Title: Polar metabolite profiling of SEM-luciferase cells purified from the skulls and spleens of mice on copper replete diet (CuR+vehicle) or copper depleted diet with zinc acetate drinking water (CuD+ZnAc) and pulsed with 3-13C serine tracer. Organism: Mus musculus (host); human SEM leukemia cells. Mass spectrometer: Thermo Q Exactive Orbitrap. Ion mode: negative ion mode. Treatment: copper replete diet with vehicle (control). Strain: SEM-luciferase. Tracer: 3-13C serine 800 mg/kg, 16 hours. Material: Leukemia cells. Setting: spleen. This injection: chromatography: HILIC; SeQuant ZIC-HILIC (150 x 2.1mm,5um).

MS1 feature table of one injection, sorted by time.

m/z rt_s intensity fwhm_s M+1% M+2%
381.049 680 7.0e5 21 - -
365.018 680 4.7e5 9 - -
322.972 680 4.2e5 15 - -
269.943 680 2.8e5 17 - -
214.000 680 2.8e5 28 - -
202.951 680 2.5e5 9 - -
131.999 680 2.4e5 15 - -
261.006 680 2.3e5 13 - -
340.983 680 2.3e5 7 - -
212.969 680 1.8e5 13 - -
168.961 680 1.7e5 10 - -
91.030 680 1.6e5 26 - -
312.930 680 1.6e5 6 - -
298.930 680 1.3e5 6 - -
454.092 680 1.3e5 19 - -
185.046 680 1.2e5 9 - -
208.934 680 1.1e5 6 - -
148.955 681 2.8e6 12 - -
290.948 681 1.2e6 10 - -
200.966 681 1.1e6 13 - -
209.976 681 1.0e6 15 - -
272.010 681 5.2e5 16 - -
221.939 681 5.2e5 12 - -
202.942 681 4.7e5 9 - -
245.011 681 4.6e5 15 - -
175.017 681 3.0e5 5 - -
510.957 681 2.8e5 13 - -
299.917 681 2.4e5 5 - -
192.962 681 2.1e5 10 - -
312.943 681 2.0e5 9 - -
203.984 681 2.0e5 8 - -
124.003 681 1.6e5 38 - -
213.041 681 1.3e5 8 - -
228.921 681 1.1e5 12 - -
298.917 682 2.0e6 9 - -
287.954 682 7.5e5 16 - -
335.063 682 4.0e5 72 - -
291.017 682 3.4e5 14 - -
201.022 682 2.5e5 15 - -
114.985 682 2.2e5 7 - -
211.972 682 2.2e5 17 - -
292.946 682 1.8e5 7 - -
282.958 682 1.8e5 12 - -
208.925 682 1.4e5 10 - -
126.944 682 1.4e5 5 - -
208.947 682 1.0e5 9 - -
273.006 683 1.8e6 17 9 -
110.970 683 1.5e6 15 - -
201.041 683 1.4e6 14 - -
88.992 683 6.9e5 6 - -
88.985 683 5.6e5 12 - -
289.950 683 3.6e5 19 - -
88.992 683 3.0e5 16 - -
402.926 683 2.1e5 6 - -
206.946 683 1.9e5 12 - -
125.036 683 1.7e5 60 - -
150.963 683 1.6e5 14 - -
168.031 683 1.4e5 16 - -
289.001 685 1.4e6 17 - -
215.056 685 7.7e5 20 - -
204.980 685 7.1e5 12 - -
155.035 685 4.2e5 22 - -
288.005 685 3.7e5 17 - -
89.010 685 2.6e5 13 - -
235.010 685 2.1e5 22 - -
384.990 685 1.5e5 13 - -
451.074 685 1.4e5 10 - -
149.955 685 1.4e5 8 - -
96.960 686 3.4e6 19 - -
588.077 686 9.4e5 15 28 -
270.939 686 9.3e5 19 - -
186.965 686 6.2e5 14 - -
263.005 686 3.3e5 23 - -
198.955 686 2.5e5 29 - -
293.534 686 2.0e5 15 - -
130.051 686 1.8e5 22 - -
142.051 686 1.8e5 42 - -
155.976 686 1.5e5 38 - -
288.950 687 3.0e6 17 - -
281.016 687 9.5e5 23 - -
366.928 687 3.3e5 14 - -
175.033 687 3.3e5 14 - -
251.078 687 2.0e5 23 - -
260.993 687 1.7e5 22 - -
243.473 687 1.5e5 9 - -
304.040 687 1.3e5 14 - -
271.939 687 1.2e5 14 - -
394.992 687 1.2e5 14 - -
198.986 688 9.4e5 12 - -
203.020 688 7.6e5 13 - -
204.999 688 6.0e5 22 - -
246.043 688 2.9e5 89 - -
348.918 688 2.3e5 14 - -
389.986 688 1.7e5 14 - -
254.982 688 1.7e5 16 - -
174.963 688 1.3e5 24 - -
249.062 688 1.2e5 12 - -
154.981 688 1.0e5 9 - -
166.975 689 3.0e6 13 - -
611.148 689 1.6e6 12 27 -
